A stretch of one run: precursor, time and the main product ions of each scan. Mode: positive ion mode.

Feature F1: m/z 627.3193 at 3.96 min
{(569.3123, 10%), (627.3195, 100%)}

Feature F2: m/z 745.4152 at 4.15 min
{(745.4161, 100%)}

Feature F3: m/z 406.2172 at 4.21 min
{(277.0990, 7%), (403.7061, 8%), (406.2169, 100%)}

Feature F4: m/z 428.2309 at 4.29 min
{(133.0863, 7%), (425.7307, 7%), (428.2302, 100%)}

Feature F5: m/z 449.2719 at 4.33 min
{(133.0860, 57%), (144.0760, 50%), (177.1103, 51%), (189.0357, 17%), (233.0755, 24%), (447.2357, 46%), (447.7393, 65%), (449.2731, 100%)}

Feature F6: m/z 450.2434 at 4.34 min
{(133.0856, 10%), (177.1144, 10%), (233.0758, 6%), (347.1731, 6%), (447.2378, 14%), (447.7427, 5%), (448.2387, 9%), (450.2443, 100%)}

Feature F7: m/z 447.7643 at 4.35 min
{(133.0878, 100%), (144.0746, 68%), (177.1105, 82%), (218.0968, 31%), (425.2218, 32%)}

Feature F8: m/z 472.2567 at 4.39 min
{(133.0858, 5%), (144.0779, 7%), (177.1130, 5%), (218.0962, 3%), (221.1419, 3%), (469.2494, 5%), (469.7467, 6%), (472.2556, 100%)}

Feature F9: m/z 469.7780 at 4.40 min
{(133.0867, 100%), (144.0758, 93%), (166.0875, 66%), (177.1126, 96%), (188.0966, 55%), (199.0949, 43%), (277.0981, 40%)}

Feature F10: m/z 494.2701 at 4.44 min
{(133.0849, 4%), (144.0788, 5%), (166.0897, 3%), (177.1114, 4%), (221.1354, 3%), (491.2597, 9%), (491.7622, 6%), (494.2712, 100%)}

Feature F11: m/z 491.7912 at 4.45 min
{(133.0864, 100%), (144.0758, 39%), (166.0891, 32%), (177.1097, 85%), (218.1032, 22%), (221.1382, 28%), (233.0721, 27%), (262.1245, 29%), (321.1163, 28%)}

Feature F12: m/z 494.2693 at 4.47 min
{(133.0846, 5%), (177.1081, 6%), (240.1047, 6%), (494.2694, 100%)}

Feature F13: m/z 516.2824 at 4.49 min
{(133.0882, 3%), (144.0750, 4%), (166.0913, 4%), (177.1103, 7%), (221.1366, 3%), (513.2784, 4%), (513.7744, 3%), (514.2823, 2%), (516.2814, 100%)}

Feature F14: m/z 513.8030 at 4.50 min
{(133.0876, 100%), (144.0753, 55%), (166.0868, 27%), (177.1124, 99%), (221.1392, 32%), (265.1594, 29%)}

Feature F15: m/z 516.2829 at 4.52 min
{(133.0859, 13%), (144.0753, 6%), (177.1127, 6%), (513.7783, 8%), (514.7826, 5%), (516.2832, 100%)}

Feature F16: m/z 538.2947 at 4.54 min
{(133.0883, 5%), (144.0762, 4%), (177.1140, 6%), (221.1407, 5%), (535.2877, 5%), (535.7875, 6%), (538.2944, 100%)}

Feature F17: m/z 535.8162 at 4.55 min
{(133.0859, 80%), (144.0785, 53%), (177.1117, 100%), (221.1373, 65%)}

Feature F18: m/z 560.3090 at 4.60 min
{(133.0847, 7%), (166.0898, 4%), (177.1108, 4%), (557.8032, 3%), (560.3071, 100%)}

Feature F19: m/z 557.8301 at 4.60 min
{(133.0873, 89%), (144.0761, 49%), (166.0908, 52%), (177.1118, 100%), (221.1367, 74%), (481.2603, 45%)}

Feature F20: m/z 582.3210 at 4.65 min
{(133.0835, 5%), (144.0789, 6%), (188.1017, 7%), (579.8303, 9%), (580.3148, 6%), (582.3230, 100%)}

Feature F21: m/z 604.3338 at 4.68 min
{(133.0861, 4%), (144.5756, 4%), (210.1177, 4%), (604.3356, 100%)}

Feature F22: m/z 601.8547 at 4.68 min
{(133.0871, 100%), (144.0746, 61%), (166.0899, 48%), (177.1129, 86%), (210.1139, 36%)}

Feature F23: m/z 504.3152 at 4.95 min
{(125.0997, 4%), (215.1277, 100%), (216.1310, 11%), (217.1427, 5%), (504.3173, 12%)}

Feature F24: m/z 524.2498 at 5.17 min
{(133.0842, 7%), (149.0232, 14%), (150.0272, 9%), (193.0497, 64%), (194.0534, 11%), (237.0766, 24%), (262.1084, 14%), (372.1776, 8%), (524.2516, 100%)}

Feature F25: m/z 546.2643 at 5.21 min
{(149.0221, 19%), (150.0294, 8%), (177.1152, 5%), (193.0496, 55%), (194.0527, 20%), (237.0757, 26%), (240.0997, 7%), (328.1520, 10%), (350.1605, 7%), (546.2632, 100%)}

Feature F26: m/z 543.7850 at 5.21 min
{(149.0238, 35%), (177.0556, 8%), (177.1113, 12%), (193.0489, 100%), (194.0515, 8%), (237.0749, 20%), (262.1069, 16%), (281.1000, 7%), (325.1290, 8%)}

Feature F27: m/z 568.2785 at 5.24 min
{(133.0839, 6%), (149.0242, 16%), (166.0878, 4%), (177.1107, 4%), (193.0493, 50%), (194.0525, 8%), (195.0551, 4%), (237.0731, 9%), (240.0982, 5%), (255.0974, 4%), (262.1156, 4%), (281.0999, 4%), (284.1222, 8%), (325.1304, 4%), (328.1537, 3%), (350.1691, 4%), (565.2958, 4%), (568.2777, 100%)}

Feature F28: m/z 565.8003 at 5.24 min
{(133.0861, 8%), (149.0230, 35%), (150.0249, 5%), (152.0571, 5%), (166.0917, 7%), (177.0521, 6%), (193.0498, 100%), (194.0524, 13%), (196.0821, 9%), (218.0843, 6%), (237.0753, 25%), (238.0816, 6%), (262.1143, 10%), (277.0998, 6%), (281.1018, 13%), (284.1255, 7%), (306.1429, 7%), (394.1913, 4%), (416.2075, 5%)}

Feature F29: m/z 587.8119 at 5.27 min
{(133.0862, 13%), (144.0767, 7%), (149.0238, 15%), (177.1144, 6%), (188.1008, 6%), (193.0492, 100%), (194.0526, 13%), (196.0857, 8%), (237.0753, 29%), (238.0797, 10%), (262.1095, 7%), (284.1210, 7%)}

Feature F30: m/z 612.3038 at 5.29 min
{(133.0860, 6%), (149.0238, 16%), (177.1103, 6%), (193.0503, 42%), (194.0541, 8%), (237.0741, 24%), (238.0810, 5%), (284.1286, 4%), (306.1365, 5%), (350.1608, 4%), (610.2934, 4%), (612.3044, 100%)}

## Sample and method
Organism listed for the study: Homo sapiens
Mass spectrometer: maXis
Sample: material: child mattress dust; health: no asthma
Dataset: Mattress Dust
